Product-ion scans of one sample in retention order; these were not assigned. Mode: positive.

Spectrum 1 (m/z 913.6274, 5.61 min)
strong (>30%): 913.6331
medium (5-30%): 219.1744 307.2605 309.2789 905.1173
weak (<5%): 129.1029 130.1027 133.0844 283.1762 331.1781 429.3657 431.3881 449.3628 467.3385 469.3643 807.4805 807.5184 809.4730 809.5114 853.5515 896.5546 905.0899

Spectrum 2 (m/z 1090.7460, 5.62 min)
strong (>30%): 1090.7452
medium (5-30%): 309.2791 1082.2356
weak (<5%): 133.0865 353.3040 441.3587 643.3047 644.3057 689.5344 689.5708 690.5590 723.5169 724.5502 806.5147 1082.7311 1087.2328

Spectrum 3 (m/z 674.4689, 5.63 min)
strong (>30%): 309.2797 614.1798 616.1716 674.4749
medium (5-30%): 557.1689 657.4636 668.8002
weak (<5%): 89.0612 133.0861 135.1185 177.1121 184.0740 245.2258 265.2509 287.1401 310.2802 331.1694 419.2229 549.0096 656.5385 657.3862 669.1422

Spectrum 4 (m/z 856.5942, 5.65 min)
strong (>30%): 856.5917
medium (5-30%): 149.0240 307.2607 309.2843 391.2808 392.2870 393.2923 430.3767 431.3717 839.5432 848.0660
weak (<5%): 71.0634 150.0257 167.0321 219.1674 239.1449 280.1642 429.3734 448.3396 579.5266 821.5541 848.1005

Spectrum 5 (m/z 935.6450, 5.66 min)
strong (>30%): 935.6449
medium (5-30%): 307.2622 309.2784 927.1298
weak (<5%): 133.0870 177.1067 219.1741 310.2757 331.1722 463.2621 489.3925 489.4347 633.4344 701.5590 801.5439 875.4608 927.6249

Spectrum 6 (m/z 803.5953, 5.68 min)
strong (>30%): 219.1751 220.1785
medium (5-30%): 221.1812 786.5286
weak (<5%): 203.1432 730.4647

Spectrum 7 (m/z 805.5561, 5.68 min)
strong (>30%): 220.1783 805.5654
medium (5-30%): 184.0732 219.1756 221.1818 222.1825 788.5426
weak (<5%): 185.0736 203.1427 204.1471 223.1826 342.0997 429.3833 430.3725 540.4815 664.4535 704.5855 723.5101 723.5762 732.4719 745.4086 788.5038

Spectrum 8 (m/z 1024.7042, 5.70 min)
strong (>30%): 1024.7056
medium (5-30%): 309.2788 1016.1965
weak (<5%): 133.0865 177.1118 310.2827 520.5107 1006.6633 1016.6849

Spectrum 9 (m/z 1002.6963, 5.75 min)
strong (>30%): 1002.6902
medium (5-30%): 309.2784 994.1786
weak (<5%): 133.0872 177.1124 353.3047 419.2218 994.6776

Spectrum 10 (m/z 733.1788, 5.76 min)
strong (>30%): 309.2803 733.1733
medium (5-30%): 133.0874 184.0748 614.1667 615.1548 615.1827 616.1701 727.5024
weak (<5%): 89.0593 177.1077 185.0793 310.2809 383.3380 617.1748 665.4246 673.2650 723.4921 723.5414 724.5440 724.9791 727.4756

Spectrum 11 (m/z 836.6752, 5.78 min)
strong (>30%): 165.0912 429.3716 651.5324 836.6646
medium (5-30%): 446.3965
weak (<5%): 309.2815 828.0892

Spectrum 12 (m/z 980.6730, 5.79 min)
strong (>30%): 980.6792
medium (5-30%): 309.2790 972.1674
weak (<5%): 133.0869 177.1124 353.3042 419.2270 972.6696

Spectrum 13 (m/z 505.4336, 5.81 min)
strong (>30%): 59.0631 447.3814 505.4343
medium (5-30%): 165.0915 429.3731
weak (<5%): 135.0813 163.0769

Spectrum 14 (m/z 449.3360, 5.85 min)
strong (>30%): 59.0629 165.0903 431.3775 449.3368
medium (5-30%): 135.0806 136.0809 163.0755 164.0807 166.0947 167.0973 181.0828 385.3585 403.3858
weak (<5%): 58.9260 137.0854 165.1123 174.1367 182.0840 403.3521 429.3538 429.3677

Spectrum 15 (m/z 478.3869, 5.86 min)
strong (>30%): 88.1134 478.3866
medium (5-30%): 427.7438 450.2002 460.1916 460.3884 461.3645
weak (<5%): 85.1020 95.0891 149.0301 223.0674 428.3630 450.1752

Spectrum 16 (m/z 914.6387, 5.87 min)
strong (>30%): 914.6395
medium (5-30%): 309.2774 906.1221
weak (<5%): 133.0872 177.1095 331.1759 335.2886 375.1956 419.2270 595.3292 897.5817 906.6318

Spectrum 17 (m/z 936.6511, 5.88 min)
strong (>30%): 936.6529
medium (5-30%): 309.2781 928.1399
weak (<5%): 133.0864 177.1121 221.1368 287.1436 353.3057 419.2265 441.3537 463.2379 463.2531 520.4062 608.4630 740.5254 919.6327 933.6816

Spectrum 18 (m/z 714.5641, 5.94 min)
strong (>30%): 184.0733 599.4990 666.4799 703.5709 714.5558
medium (5-30%): 313.2707 542.4852 697.4711
weak (<5%): 287.2370 393.2385 502.4873 520.5137 573.4786 654.1320 685.0206

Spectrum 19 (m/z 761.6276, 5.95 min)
strong (>30%): 184.0733 703.5705

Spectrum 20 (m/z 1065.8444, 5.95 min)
strong (>30%): 703.5723 725.5511 1065.8434
medium (5-30%): 184.0740 666.4857 704.5811 726.5567
weak (<5%): 666.4583

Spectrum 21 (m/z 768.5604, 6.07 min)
strong (>30%): 768.5500
medium (5-30%): 184.0733 579.5318
weak (<5%): 627.5297 708.5768 750.5329 751.5454

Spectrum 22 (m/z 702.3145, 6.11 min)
strong (>30%): 184.0734 265.2731 684.5690
medium (5-30%): 185.0775 264.2672 266.2732 503.4981 504.5006 521.5090 522.5140 683.5623
weak (<5%): 282.2823 284.2902 371.1051 491.5056 492.5026 504.5174 520.4913 520.5123 540.5331 683.5226 685.4847

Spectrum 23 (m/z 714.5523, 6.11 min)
strong (>30%): 184.0730 599.4979 666.4825 703.5723 714.5490
medium (5-30%): 287.2354 313.2744 385.3482 542.4884 573.4866 685.0248 697.4790
weak (<5%): 269.2259 367.3389 369.3596 393.2370 502.5012 520.4995 563.3892 654.1132 679.5326 685.5557

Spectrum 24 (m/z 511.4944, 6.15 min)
strong (>30%): 493.4783
medium (5-30%): 236.2367 237.2414 264.2689 265.2718 470.3708 475.4719 511.4906
weak (<5%): 224.2388 225.2410 254.2466 255.2494 282.2793 283.2843 463.4708

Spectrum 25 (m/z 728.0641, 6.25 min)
strong (>30%): 544.5031 668.4962
medium (5-30%): 146.9819 184.0733 522.5272 545.5024 669.4971 703.5649 704.5676 725.5530 726.5602 728.0685
weak (<5%): 523.4684 543.4924 568.5053 612.5390 666.4701 667.4747 669.4270 693.5012 706.5235 711.5062

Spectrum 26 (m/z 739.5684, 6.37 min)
strong (>30%): 739.5657
medium (5-30%): 556.5037 680.4947
weak (<5%): 184.0719 516.5124 624.4985 721.5186

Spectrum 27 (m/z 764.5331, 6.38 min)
strong (>30%): 579.5334 623.5012 764.5367
medium (5-30%): 184.0738 706.5372
weak (<5%): 649.5193 706.6005 729.5895

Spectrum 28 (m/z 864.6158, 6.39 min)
strong (>30%): 806.5631
medium (5-30%): 184.0733 864.6191
weak (<5%): 804.5293

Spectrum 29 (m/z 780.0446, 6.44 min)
strong (>30%): 184.0731 758.5668 759.5677 760.5684
medium (5-30%): 185.0768 721.4830
weak (<5%): 124.9998 597.4849 780.0522

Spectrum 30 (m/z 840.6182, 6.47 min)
strong (>30%): 782.5643
medium (5-30%): 184.0734 655.5603

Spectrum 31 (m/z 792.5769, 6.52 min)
strong (>30%): 184.0735 792.5833
medium (5-30%): 651.5309 758.5663 759.5699
weak (<5%): 185.0767 607.5506 734.5600 780.5430 782.5679 783.5694 784.5715 785.5809

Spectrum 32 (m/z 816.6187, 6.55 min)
strong (>30%): 758.5665
medium (5-30%): 184.0735

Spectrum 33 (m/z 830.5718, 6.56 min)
strong (>30%): 830.5594
medium (5-30%): 647.4969 771.4901
weak (<5%): 146.9818 184.0742 625.5129 758.5652 770.5032

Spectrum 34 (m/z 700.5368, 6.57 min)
strong (>30%): 585.5221 683.4929
medium (5-30%): 155.0116 203.1809 245.2209 263.2387 264.2675 283.1019 284.1109 287.2375 289.2493 397.2694 417.2413 427.3055 442.2398 443.2500 537.4755 682.5588 700.5327
weak (<5%): 441.3182 455.3330 520.5068

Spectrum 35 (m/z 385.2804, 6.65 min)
strong (>30%): 376.2794 385.2802
medium (5-30%): 162.9470 264.2766
weak (<5%): 86.0980 166.0637 222.0229 264.2652 292.1829

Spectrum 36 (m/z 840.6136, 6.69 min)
strong (>30%): 782.5664
medium (5-30%): 184.0730 840.6151
weak (<5%): 655.5659

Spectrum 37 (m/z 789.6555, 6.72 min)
strong (>30%): 184.0732 731.6003
medium (5-30%): 730.4818
weak (<5%): 606.4851

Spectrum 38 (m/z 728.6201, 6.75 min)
strong (>30%): 264.2684 548.5377 710.5896
medium (5-30%): 236.2368 530.5273 566.5504 613.5512
weak (<5%): 252.2685 282.2770 532.5324 587.5295 711.5269

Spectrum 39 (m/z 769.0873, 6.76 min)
strong (>30%): 184.0729
medium (5-30%): 185.0773 186.0781 627.5323 731.5965 753.5874
weak (<5%): 125.0006 527.3284 528.3384 570.5246 628.5312 694.5130 731.6218 766.1108

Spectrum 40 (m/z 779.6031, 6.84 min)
strong (>30%): 779.5942
medium (5-30%): 596.5344 720.5256
weak (<5%): 184.0721 638.5444 731.5976 734.5609

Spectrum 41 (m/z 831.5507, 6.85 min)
strong (>30%): 184.0725 648.4971 772.4933 772.5616 773.5858
medium (5-30%): 185.0767 559.3324 626.5035 626.5226 647.4816 648.5463 648.5828 744.5446 744.5897 771.4453 771.4879 771.5775 772.4517 801.5574 810.6038 811.5956 813.6294

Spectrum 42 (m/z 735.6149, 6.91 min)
strong (>30%): 184.0731
medium (5-30%): 185.0766
weak (<5%): 125.0006 733.2198

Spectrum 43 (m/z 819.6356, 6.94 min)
strong (>30%): 184.0725 761.5815
medium (5-30%): 185.0760 760.5793

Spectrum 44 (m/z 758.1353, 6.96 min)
strong (>30%): 184.0734
weak (<5%): 124.9999 185.0760 739.6028

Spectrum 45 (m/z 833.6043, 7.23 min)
strong (>30%): 184.0721 650.5205 774.5077
medium (5-30%): 649.5169 773.5131 775.5999
weak (<5%): 146.9837

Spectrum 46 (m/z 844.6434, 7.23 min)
strong (>30%): 786.5950 844.6356
medium (5-30%): 184.0729
weak (<5%): 682.6302

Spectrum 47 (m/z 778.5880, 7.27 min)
strong (>30%): 389.3037 390.2751 637.5518
medium (5-30%): 385.2720 386.2759 387.2822 393.2950 512.3118
weak (<5%): 184.0728 392.2903 394.2970 760.5613

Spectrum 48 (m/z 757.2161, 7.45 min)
strong (>30%): 184.0738
medium (5-30%): 236.2385 264.2697 281.2442 425.3118 558.5565 576.5699 577.5702 615.5461 615.5682 734.5577 738.6018 738.6274 739.6273 747.6113 753.5991
weak (<5%): 237.2394 309.2790 594.5817 614.5562 616.5630 704.5635

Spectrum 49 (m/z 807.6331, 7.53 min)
strong (>30%): 807.6281
medium (5-30%): 624.5645 748.5543
weak (<5%): 184.0724 720.5936 749.6061 786.5920

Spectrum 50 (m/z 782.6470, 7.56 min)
strong (>30%): 184.0735 602.5865 723.5482 764.6353
medium (5-30%): 236.2368 262.2531 307.2628 309.2806 577.5171 584.5708 599.5002 599.5585 620.5949 641.5652
weak (<5%): 264.2685 572.5691 598.5484 641.5859 722.5425 747.5787 762.5756 762.6082

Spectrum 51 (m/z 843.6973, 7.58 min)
strong (>30%): 785.6451
medium (5-30%): 184.0733 843.6919

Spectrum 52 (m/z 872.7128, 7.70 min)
strong (>30%): 872.7122
medium (5-30%): 184.0730 309.2787 814.6299
weak (<5%): 785.6539 812.5788 813.6693 869.9179

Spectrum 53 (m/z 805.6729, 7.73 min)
strong (>30%): 805.6634
medium (5-30%): 184.0732 747.5967
weak (<5%): 385.2724 386.2777 421.3253 664.5601 718.5773 746.5070 746.5739 746.6095 788.6088 799.6537 800.6531

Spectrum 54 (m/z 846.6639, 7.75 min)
strong (>30%): 788.6088
medium (5-30%): 184.0729
weak (<5%): 684.6459

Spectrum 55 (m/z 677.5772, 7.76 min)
strong (>30%): 617.1749 677.5767
medium (5-30%): 59.0627 369.3508
weak (<5%): 184.0737 558.1666 616.1550 616.1813

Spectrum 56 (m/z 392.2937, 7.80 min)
strong (>30%): 149.0237 150.0272
medium (5-30%): 167.0320 168.0369 271.9420 279.1576
weak (<5%): 57.0753 121.0262 261.1557 262.1505 280.1535

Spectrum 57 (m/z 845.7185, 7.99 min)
strong (>30%): 787.6647
medium (5-30%): 184.0727 845.7102

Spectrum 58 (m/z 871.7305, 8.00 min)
strong (>30%): 813.6777
medium (5-30%): 184.0732 871.7325

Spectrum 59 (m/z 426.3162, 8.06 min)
strong (>30%): 426.3197
medium (5-30%): 162.9467 264.2658 417.3105
weak (<5%): 86.0978 118.9208 180.9586 184.0753 222.0182 222.0325 240.0307 243.1424 278.0109 285.6878 307.1890 354.8822 396.7900 404.3190

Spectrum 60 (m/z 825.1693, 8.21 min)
strong (>30%): 184.0732 813.6788 814.6819 825.1668
medium (5-30%): 652.5978 653.6044 776.5867 777.5859 820.1488
weak (<5%): 124.9994 185.0764 612.6016 653.5764 795.6218 806.6854 809.6702 819.6517

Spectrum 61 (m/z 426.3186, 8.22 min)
strong (>30%): 426.3174
medium (5-30%): 118.9232 162.9454 222.0142 264.2679 417.3131

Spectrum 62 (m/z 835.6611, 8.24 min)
strong (>30%): 835.6584
medium (5-30%): 652.5971 776.5862

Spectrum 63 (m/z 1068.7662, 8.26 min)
strong (>30%): 1068.7708
medium (5-30%): 309.2780
weak (<5%): 507.2820 537.3734 537.3854 538.3946 1039.0869 1060.2489 1060.2876 1060.7954

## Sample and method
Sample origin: Homo sapiens
Clinical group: Coats disease
Data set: Metabolomics Workbench ST000669 - GNPS - Characterization of Retinal Exudates in Coats Disease - lipid profile
